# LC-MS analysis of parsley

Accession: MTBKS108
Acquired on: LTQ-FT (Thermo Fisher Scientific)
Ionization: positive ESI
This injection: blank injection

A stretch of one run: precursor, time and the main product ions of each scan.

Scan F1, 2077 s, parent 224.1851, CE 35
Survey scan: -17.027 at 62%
strong (>30%): 207.0491 182.8013
medium (5-30%): 208.1001 206.0648
weak (<5%): 178.0307

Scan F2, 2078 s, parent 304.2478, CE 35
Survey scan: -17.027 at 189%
strong (>30%): 263.0111
medium (5-30%): 259.0001 199.0478 263.8259 287.3096 258.1188 295.1124 261.1292 267.9748 227.1069
weak (<5%): 172.1337 183.1655 241.1549 148.8394 213.2310

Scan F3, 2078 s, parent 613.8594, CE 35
strong (>30%): 597.4305 451.4069 551.3990 595.8683 198.1635 332.8013 577.7846 579.0305 567.4127
medium (5-30%): 353.0027 594.1080 280.7681

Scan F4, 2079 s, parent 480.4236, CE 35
strong (>30%): 390.0706 460.0434 423.7245 445.0564
medium (5-30%): 457.7435 366.9836 435.3477 437.7592 343.9246 439.0613 464.0558 226.8687 446.9269

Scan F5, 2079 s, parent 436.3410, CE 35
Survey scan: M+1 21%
strong (>30%): 392.1283
medium (5-30%): 391.2888 419.0873 400.8141
weak (<5%): 421.0094 414.7699

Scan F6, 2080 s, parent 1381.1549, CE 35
strong (>30%): 1362.4885

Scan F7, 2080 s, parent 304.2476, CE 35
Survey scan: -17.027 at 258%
strong (>30%): 262.9149
medium (5-30%): 280.9130 287.1534 264.0600 258.9339 283.2617 218.7474 199.2500
weak (<5%): 245.2742 273.0420

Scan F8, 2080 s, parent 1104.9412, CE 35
strong (>30%): 993.8378

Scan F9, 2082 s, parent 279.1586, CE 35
strong (>30%): 204.9111 148.9154
medium (5-30%): 204.1419 261.1364
weak (<5%): 166.9655

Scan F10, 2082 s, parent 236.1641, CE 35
strong (>30%): 166.0022
medium (5-30%): 150.9714

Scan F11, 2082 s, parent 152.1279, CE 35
strong (>30%): 135.0865 134.1756
weak (<5%): 107.9727 124.0532 110.9692

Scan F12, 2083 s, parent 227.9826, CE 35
strong (>30%): 186.8790
medium (5-30%): 209.1796 210.1114
weak (<5%): 120.9951

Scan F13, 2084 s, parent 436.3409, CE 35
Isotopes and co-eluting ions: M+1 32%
strong (>30%): 391.1012
medium (5-30%): 390.3556
weak (<5%): 149.0354

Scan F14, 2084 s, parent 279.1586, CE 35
strong (>30%): 204.8819
medium (5-30%): 148.9265 261.1551
weak (<5%): 167.0343

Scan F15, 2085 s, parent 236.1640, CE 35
strong (>30%): 166.0502
medium (5-30%): 151.0452
weak (<5%): 221.1886

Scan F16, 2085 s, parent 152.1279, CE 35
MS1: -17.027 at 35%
strong (>30%): 135.0095
medium (5-30%): 134.1276
weak (<5%): 108.8649 123.8799 105.8917

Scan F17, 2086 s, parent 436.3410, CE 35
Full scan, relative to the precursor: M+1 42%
strong (>30%): 390.9671
weak (<5%): 148.8886

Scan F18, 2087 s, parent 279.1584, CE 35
strong (>30%): 204.8309
medium (5-30%): 148.9547 261.2584
weak (<5%): 167.0257

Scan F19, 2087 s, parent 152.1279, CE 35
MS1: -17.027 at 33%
strong (>30%): 134.9151
medium (5-30%): 133.9918 108.0222
weak (<5%): 124.0558 130.9527

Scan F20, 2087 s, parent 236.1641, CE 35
strong (>30%): 166.0196
medium (5-30%): 150.9805
weak (<5%): 221.1874

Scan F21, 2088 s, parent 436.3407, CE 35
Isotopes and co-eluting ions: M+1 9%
strong (>30%): 391.0078
medium (5-30%): 390.3948
weak (<5%): 279.0536

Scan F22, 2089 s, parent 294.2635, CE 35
strong (>30%): 249.0898
medium (5-30%): 248.3050 276.3147

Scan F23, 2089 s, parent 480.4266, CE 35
strong (>30%): 439.1593 185.2014 404.1838 436.9870 438.4939 462.9858 464.7574 435.0159
medium (5-30%): 426.9046 241.0978 452.7366 348.9243 462.1259 416.9017 446.0744

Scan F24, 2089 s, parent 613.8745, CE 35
strong (>30%): 599.2745 542.7658 481.8940 363.9611 358.1713 305.2519 458.1013

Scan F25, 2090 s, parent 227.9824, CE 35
strong (>30%): 186.9666
medium (5-30%): 210.1294 209.1473
weak (<5%): 191.2226

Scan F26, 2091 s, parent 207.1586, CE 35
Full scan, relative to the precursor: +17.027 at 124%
strong (>30%): 151.0489 132.9442 145.0730
medium (5-30%): 88.9871 189.1377

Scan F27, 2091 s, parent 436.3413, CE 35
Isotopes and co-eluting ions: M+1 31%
strong (>30%): 392.0083
weak (<5%): 260.8524

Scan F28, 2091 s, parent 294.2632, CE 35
strong (>30%): 249.1355
medium (5-30%): 276.1295
weak (<5%): 253.0957 231.0192

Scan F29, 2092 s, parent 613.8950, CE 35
strong (>30%): 300.0823 356.0316 567.6601 455.8293 533.9058 396.1446 235.9229

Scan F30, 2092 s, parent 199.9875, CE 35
strong (>30%): 158.9758
medium (5-30%): 182.9529
weak (<5%): 181.9733
